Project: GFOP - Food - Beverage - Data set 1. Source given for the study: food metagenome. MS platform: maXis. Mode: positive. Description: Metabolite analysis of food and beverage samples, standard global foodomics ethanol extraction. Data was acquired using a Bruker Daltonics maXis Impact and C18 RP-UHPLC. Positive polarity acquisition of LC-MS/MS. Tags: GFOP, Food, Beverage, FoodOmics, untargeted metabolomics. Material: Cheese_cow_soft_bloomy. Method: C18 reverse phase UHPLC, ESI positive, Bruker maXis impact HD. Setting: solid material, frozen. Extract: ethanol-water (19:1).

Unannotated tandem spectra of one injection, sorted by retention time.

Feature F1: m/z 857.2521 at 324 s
86.0978 31
101.0727 18
120.0827 100
129.1059 12
136.0781 16
187.1482 34
197.1322 15
215.1416 12
216.1023 14
216.1386 12
226.1203 17
231.1747 13
233.1669 17
245.1913 18
261.1645 17
278.1543 10
354.2201 10
530.3028 12
632.3820 11
681.9194 16
682.4185 16
839.5153 13

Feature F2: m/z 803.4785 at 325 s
86.0980 35
101.0737 12
120.0825 100
129.1040 17
183.1551 9
216.1389 27
226.1247 9
233.1674 18
245.1908 25
261.1647 13
297.1981 9
315.2104 14
369.2570 14
428.2938 27
524.3304 13
525.3406 9
574.3751 20
624.4149 12
749.7692 9
791.7910 13
792.1187 14
792.4516 10

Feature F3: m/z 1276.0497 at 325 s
227.1063 28
296.2029 9
326.1772 31
340.1693 10
395.2731 8
409.2534 9
455.2734 14
475.2306 100
476.2343 25
537.3134 8
583.3344 65
584.3356 22
603.2912 9
638.3626 28
639.3666 8
867.9789 11
868.4839 10
871.4830 12
1032.6268 25
1033.6282 11
1057.5573 34
1058.5624 23

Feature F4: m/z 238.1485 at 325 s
95.0839 3
108.0859 4
109.0664 13
119.0887 6
121.0907 4
135.1048 5
136.1143 27
137.0976 4
148.0781 26
149.0852 3
150.1289 9
162.0974 4
178.1264 100
179.1317 8
238.1478 11

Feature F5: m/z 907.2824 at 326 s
86.0986 29
101.0731 11
120.0831 100
173.1322 18
183.1544 14
226.1217 16
233.1678 22
245.1879 29
261.1628 24
354.2247 20
524.3292 12
716.4109 14
730.4172 12
732.4426 19
752.6693 12
781.9816 26
782.4775 21
782.9810 14
817.4517 12
843.5085 11
887.8392 13
888.1774 17

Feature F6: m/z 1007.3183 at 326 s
199.1117 19
201.1273 28
226.1228 20
227.1068 70
249.1312 25
300.1971 53
326.1765 46
340.1681 55
342.1875 24
453.2530 32
455.2724 34
463.2631 26
475.2306 100
476.2337 24
583.3341 100
584.3379 33
638.3636 41
809.4343 22
908.4993 24
933.5574 23
968.0396 19
968.5427 21

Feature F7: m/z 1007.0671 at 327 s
199.1123 23
201.1275 29
226.1231 19
227.1072 65
249.1318 26
296.2022 19
300.1982 53
326.1764 47
340.1678 48
342.1881 26
453.2554 28
455.2733 31
463.2627 21
475.2308 100
476.2331 24
583.3344 90
584.3373 30
638.3628 35
809.4335 19
908.5051 20
933.5561 21
968.5415 25

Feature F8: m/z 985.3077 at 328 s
136.0792 26
150.0616 24
199.1108 31
213.1647 21
226.1211 27
227.1070 65
249.1313 31
296.2015 31
326.1796 43
340.1682 59
342.1868 24
453.2535 43
455.2743 31
475.2306 96
476.2322 24
583.3346 100
584.3365 35
620.3538 22
638.3580 38
809.4341 22
908.5009 22
933.5549 25

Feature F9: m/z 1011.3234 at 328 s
199.1115 25
201.1270 45
226.1235 22
227.1073 73
249.1315 22
300.1975 78
326.1781 53
340.1685 57
342.1882 26
365.2240 20
453.2546 43
455.2745 37
463.2629 26
475.2309 100
476.2344 29
583.3350 95
584.3371 46
638.3626 40
639.3680 21
809.4327 20
908.5039 20
933.5529 20

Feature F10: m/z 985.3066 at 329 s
136.0781 26
199.1126 30
217.1383 25
226.1211 29
227.1067 67
249.1299 23
326.1754 37
340.1677 71
342.1912 32
365.2243 27
376.2310 26
453.2575 38
455.2738 42
475.2308 82
476.2368 31
583.3337 100
584.3383 41
638.3616 44
809.4243 27
834.4894 21
925.0157 25
933.5622 28

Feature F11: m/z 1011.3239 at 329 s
197.1319 25
201.1266 53
217.1388 25
226.1230 26
227.1074 97
249.1307 30
296.2033 24
300.1966 90
326.1768 54
340.1663 74
342.1884 27
365.2253 23
453.2544 39
455.2719 51
463.2652 24
475.2302 100
476.2321 24
537.3144 23
583.3337 98
584.3378 41
638.3611 54
933.5548 23

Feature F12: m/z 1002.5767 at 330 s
197.1323 28
199.1115 34
201.1277 41
217.1378 23
227.1061 85
231.1753 29
296.2011 23
300.1950 66
326.1766 75
340.1674 66
342.1884 40
365.2255 23
453.2516 47
455.2726 48
457.2738 90
463.2627 31
583.3339 100
584.3384 38
609.3519 23
638.3630 46
908.5047 26
968.5435 25

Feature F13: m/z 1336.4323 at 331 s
227.1066 32
300.1970 14
326.1767 34
340.1673 11
395.2724 10
409.2534 11
455.2729 13
457.2741 100
458.2776 21
583.3344 67
584.3372 23
585.3350 13
638.3613 29
707.3901 9
908.5022 10
968.0392 11
968.5375 13
1032.6239 26
1033.6309 15
1039.5991 45
1040.6049 25
1071.6080 11

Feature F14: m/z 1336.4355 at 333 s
227.1065 27
296.2052 12
300.1956 21
326.1787 34
340.1680 12
395.2682 11
453.2589 11
455.2750 19
457.2748 100
458.2763 24
475.2238 12
537.3123 11
583.3351 76
584.3345 19
585.3348 18
638.3616 28
707.3832 11
1032.6284 31
1033.6305 14
1039.6003 41
1040.6010 27
1071.6127 13

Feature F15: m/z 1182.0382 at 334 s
86.0991 25
120.0826 71
136.0786 41
169.1375 24
187.1482 100
197.1340 23
211.1495 24
215.1434 40
226.1204 24
231.1764 36
258.1145 27
296.1677 34
395.2337 34
421.1808 24
441.3174 37
526.2805 21
673.3481 23
730.9635 38
731.4669 29
1014.2182 34
1094.6909 22
1151.7096 42

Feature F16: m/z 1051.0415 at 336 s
86.0982 15
120.0839 65
136.0769 26
169.1353 27
187.1472 100
197.1311 24
211.1480 19
215.1431 37
226.1231 18
231.1730 37
258.1129 17
278.1531 14
292.1360 15
296.1660 15
323.1784 17
395.2352 19
421.1798 20
441.3175 16
526.2742 17
730.9697 25
731.4662 14
944.1740 17

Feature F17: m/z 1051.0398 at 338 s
86.0981 21
101.0738 17
120.0825 63
129.1033 14
136.0800 28
169.1362 15
187.1460 100
197.1315 17
211.1466 25
215.1441 49
216.1412 17
226.1238 15
231.1744 27
278.1554 15
296.1667 29
310.2155 12
354.2224 13
395.2328 21
441.3170 15
526.2784 13
615.8793 12
731.4628 13

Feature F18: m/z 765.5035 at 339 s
86.0981 5
120.0829 15
227.1785 4
233.1689 55
234.1723 9
245.1905 9
261.1644 100
262.1673 18
329.2282 5
374.2505 58
375.2538 14
392.2623 6
408.2354 9
487.3365 4
493.3261 10
494.3300 3
521.3212 20
522.3256 7
606.4114 4
634.4054 8
635.4106 4
765.5037 6

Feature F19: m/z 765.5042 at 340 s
86.0985 4
120.0832 20
121.0862 4
227.1798 6
233.1687 54
234.1705 7
245.1898 11
261.1643 100
262.1676 17
329.2271 6
374.2509 55
375.2523 19
392.2614 4
408.2375 9
487.3347 6
493.3272 10
521.3198 16
522.3198 7
606.4138 6
634.4096 8
635.4055 4
765.5096 4

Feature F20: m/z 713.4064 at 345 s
120.0833 34
166.0893 37
199.1113 33
217.1386 20
227.1081 73
233.1683 68
245.1329 25
247.1505 15
261.1645 100
262.1658 24
265.1571 13
326.1765 44
360.2385 17
374.2475 42
375.2561 17
471.2265 14
473.3196 14
491.2571 36
492.2604 15
542.2741 14
620.3937 16
691.4343 14

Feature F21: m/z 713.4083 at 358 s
86.0984 20
103.0564 7
120.0837 100
132.0991 7
217.1405 24
219.1524 35
227.1061 44
245.1336 17
245.1904 31
246.1966 7
247.1485 37
267.1435 7
295.1491 14
318.1847 7
326.1752 29
445.2520 7
471.2268 19
473.2449 13
570.3010 19
571.3083 12
620.3158 8
641.3419 8

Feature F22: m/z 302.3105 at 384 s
70.0660 4
88.0752 6
106.0888 8
110.0722 8
120.0835 6
284.2995 15
302.3104 100

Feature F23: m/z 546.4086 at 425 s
89.0607 34
133.0880 100
147.0814 20
177.1138 32
209.1211 13
211.1358 9
273.2266 12

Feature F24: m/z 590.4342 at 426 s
89.0606 37
131.0725 7
133.0869 100
134.0915 12
147.0831 16
149.0946 7
177.1163 55
193.1236 10
209.1215 13
221.1435 9
253.1492 7
255.1638 10
273.2291 13

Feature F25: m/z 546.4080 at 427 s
89.0610 62
121.0655 9
127.1511 13
133.0877 100
134.0917 8
147.0838 16
149.0994 8
177.1148 24
178.1179 8
209.1241 15
247.2097 12
273.2232 18
335.2665 13

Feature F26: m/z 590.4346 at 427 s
87.0456 10
89.0617 68
131.0718 10
133.0883 100
134.0916 8
147.0829 10
177.1152 48
209.1251 30
284.1644 8
335.2643 12

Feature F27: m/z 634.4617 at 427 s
89.0608 25
131.0751 12
133.0885 100
134.0908 13
147.0838 7
175.0994 18
177.1142 57
209.1205 15
221.1387 13
253.1505 7

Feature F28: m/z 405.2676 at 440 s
131.0002 2
155.0693 3
283.2693 14
284.2675 3
293.1397 4
311.1935 2
405.2667 100

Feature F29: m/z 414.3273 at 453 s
71.0870 15
121.0662 100
133.0881 36
147.0805 26
165.0967 40
227.1305 16
247.2090 43
271.1579 67
272.1632 18
291.2378 31

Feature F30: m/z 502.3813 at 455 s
89.0615 32
119.0877 5
121.0662 56
133.0878 68
147.0839 16
149.0982 6
163.1154 6
165.0934 55
166.0963 9
177.1142 24
209.1192 22
247.2098 100
248.2126 23
253.1467 5
271.1570 6
291.2357 79
292.2403 13
315.1829 6
359.2106 54
360.2146 12
381.1952 5
485.3537 21

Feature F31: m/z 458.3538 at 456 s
85.1027 8
89.0609 28
121.0665 100
122.0698 12
133.0879 48
135.0806 7
147.0822 15
163.1143 10
165.0938 65
166.0951 7
177.1162 10
199.0940 8
209.1203 22
227.1334 6
247.2086 75
248.2138 22
291.2358 45
292.2371 8
315.1851 77
316.1882 19
337.1655 11
441.3270 8

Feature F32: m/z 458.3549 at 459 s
85.1029 9
89.0613 34
121.0667 100
122.0696 9
133.0878 49
147.0828 21
156.0776 7
165.0934 67
166.0979 8
177.1159 13
209.1206 28
227.1326 8
247.2097 91
248.2131 21
271.1575 8
291.2365 48
292.2401 9
315.1853 74
316.1886 17
337.1673 12
377.1996 13
441.3291 11

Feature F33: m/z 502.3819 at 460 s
85.1028 8
89.0614 33
121.0666 67
122.0704 7
133.0878 57
147.0830 22
149.0978 7
163.1138 7
165.0936 55
177.1151 22
209.1197 19
247.2093 100
248.2132 22
271.1577 7
291.2362 75
292.2397 17
315.1848 8
359.2121 49
360.2143 10
421.2271 9
485.3532 18
486.3574 7

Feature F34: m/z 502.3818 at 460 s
71.0877 6
85.1027 9
89.0614 34
121.0664 68
122.0708 7
133.0880 53
135.0826 6
147.0824 20
163.1142 10
165.0937 52
166.0973 6
177.1152 18
209.1208 19
247.2095 100
248.2131 18
291.2364 63
292.2405 14
359.2123 43
360.2156 10
421.2266 7
485.3557 14
486.3581 6

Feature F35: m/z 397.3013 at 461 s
85.1025 6
89.0614 13
91.0559 3
93.0716 8
103.0558 3
105.0452 5
119.0877 4
121.0669 100
122.0708 8
133.0888 12
135.0826 5
147.0839 12
149.0996 4
163.1149 3
165.0940 30
166.0950 4
209.1208 5
227.1325 5
247.2104 29
248.2132 5
271.1571 10
291.2361 4

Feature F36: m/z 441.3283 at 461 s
85.1028 9
89.0609 24
93.0718 9
119.0862 7
121.0664 100
122.0704 11
133.0882 26
135.0817 12
147.0826 17
149.0985 6
163.1147 13
165.0932 47
166.0960 5
177.1156 7
209.1217 10
240.1416 6
247.2099 81
248.2133 13
291.2346 23
292.2352 5
315.1864 13
353.1331 6

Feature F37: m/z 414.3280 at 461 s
85.1025 9
89.0617 17
91.0555 3
93.0713 6
121.0666 100
122.0700 10
133.0876 16
135.0815 5
147.0830 12
149.0989 4
165.0935 54
166.0967 6
177.1157 5
183.1050 4
209.1211 13
227.1333 8
247.2101 34
248.2132 6
271.1583 49
272.1621 7
291.2364 11
293.1410 6

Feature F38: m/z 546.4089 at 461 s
85.1030 7
89.0617 42
121.0668 50
133.0876 73
147.0832 24
149.0983 16
163.1142 9
165.0932 46
166.0970 7
177.1141 28
209.1204 23
221.1427 5
247.2102 89
248.2125 17
291.2362 100
292.2399 17
335.2628 9
359.2115 6
403.2390 27
404.2449 8
529.3829 25
530.3879 9

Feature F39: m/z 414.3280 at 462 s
85.1027 10
89.0610 16
93.0713 6
119.0514 4
121.0667 100
122.0701 10
133.0873 19
135.0824 6
147.0839 12
149.0982 5
163.1120 5
165.0932 44
166.0956 5
183.1031 4
209.1198 12
227.1329 5
247.2094 33
248.2115 7
271.1583 35
272.1599 4
291.2346 12
293.1398 7

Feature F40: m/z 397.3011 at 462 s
71.0884 5
85.1028 6
89.0610 14
91.0552 5
93.0709 12
105.0460 4
119.0887 4
121.0662 100
122.0694 8
133.0881 10
147.0818 13
149.0977 11
163.1115 4
165.0932 18
166.0957 4
209.1212 3
227.1281 4
247.2088 24
248.2130 5
271.1585 7
291.2329 6
339.2216 3

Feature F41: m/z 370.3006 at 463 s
85.1025 6
89.0615 8
93.0714 4
103.0531 3
105.0433 3
121.0671 100
122.0667 6
133.0867 11
147.0820 6
149.1004 4
165.0938 33
227.1312 20
247.2114 10
291.2431 4

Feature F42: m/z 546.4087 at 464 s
89.0611 47
121.0663 59
122.0702 10
133.0880 94
135.0810 10
147.0823 34
149.0993 31
163.1143 8
165.0945 66
166.0957 12
177.1150 40
209.1211 28
247.2085 100
248.2126 20
291.2366 98
292.2401 20
315.1834 11
359.2115 8
403.2386 36
404.2450 9
529.3787 31
546.4073 13

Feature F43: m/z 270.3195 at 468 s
71.0882 5
85.1032 12
270.3202 100

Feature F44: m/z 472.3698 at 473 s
89.0648 37
121.0681 90
122.0720 19
133.0887 68
147.0851 16
163.1129 18
165.0929 78
209.1188 45
261.2250 60
262.2301 19
305.2520 39
315.1867 100
337.1667 16
377.2041 18

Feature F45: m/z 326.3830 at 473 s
184.2087 3
186.2240 19
187.2272 4
326.3827 100

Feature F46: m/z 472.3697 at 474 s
85.1027 15
89.0612 30
121.0681 94
133.0883 37
147.0853 22
165.0941 65
209.1180 29
261.2265 100
305.2509 46
315.1828 87
332.1068 20

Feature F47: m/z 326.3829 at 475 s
184.2107 3
186.2240 20
187.2272 2
188.2337 1
326.3830 100

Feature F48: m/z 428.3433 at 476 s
85.1027 14
119.0866 18
121.0656 100
147.0864 15
165.0931 40
261.2286 21
271.1577 50

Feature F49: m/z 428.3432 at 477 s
89.0606 33
121.0666 100
147.0842 21
165.0935 53
261.2121 18
271.1620 42

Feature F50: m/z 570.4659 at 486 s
89.0616 42
133.0874 100
134.0912 7
177.1165 38
221.1452 5
327.2049 8
371.2347 54
372.2395 5
570.4644 7

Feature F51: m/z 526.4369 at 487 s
89.0620 34
133.0872 100
177.1135 38
239.1548 10
283.1765 9
327.2054 73

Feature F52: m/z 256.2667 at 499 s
85.1058 3
88.0781 11
102.0949 5
144.1411 4
256.2662 100

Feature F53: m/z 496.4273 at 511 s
89.0606 44
133.0872 91
177.1098 31
283.1793 100

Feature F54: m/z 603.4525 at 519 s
603.4515 100
603.5390 2

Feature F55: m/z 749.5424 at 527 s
749.4595 4
749.5488 100

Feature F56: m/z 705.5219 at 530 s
604.5446 5
705.5200 100

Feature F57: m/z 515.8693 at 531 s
133.0865 100
333.1936 72

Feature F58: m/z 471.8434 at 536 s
89.0595 66
177.1147 64
333.1920 100
377.2232 63

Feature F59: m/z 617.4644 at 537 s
248.9846 2
287.9512 2
289.9430 5
290.9291 2
329.9621 2
331.9571 5
351.9637 4
353.9610 3
393.9742 12
395.9685 3
411.9843 2
413.9828 8
415.9739 7
455.9914 8
457.9910 5
475.9979 9
477.9942 18
539.9456 4
540.0120 54
541.0136 2
558.0245 21
617.4659 100

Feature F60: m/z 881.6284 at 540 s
184.0751 100
185.0803 8
186.0802 6
283.0247 11
701.6454 7
881.6267 72

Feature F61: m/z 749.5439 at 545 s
145.1248 1
258.2565 1
605.5287 1
746.5744 1
749.5452 100

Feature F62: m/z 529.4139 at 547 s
529.4130 100

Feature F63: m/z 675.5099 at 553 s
575.5103 4
577.5307 8
675.5093 100
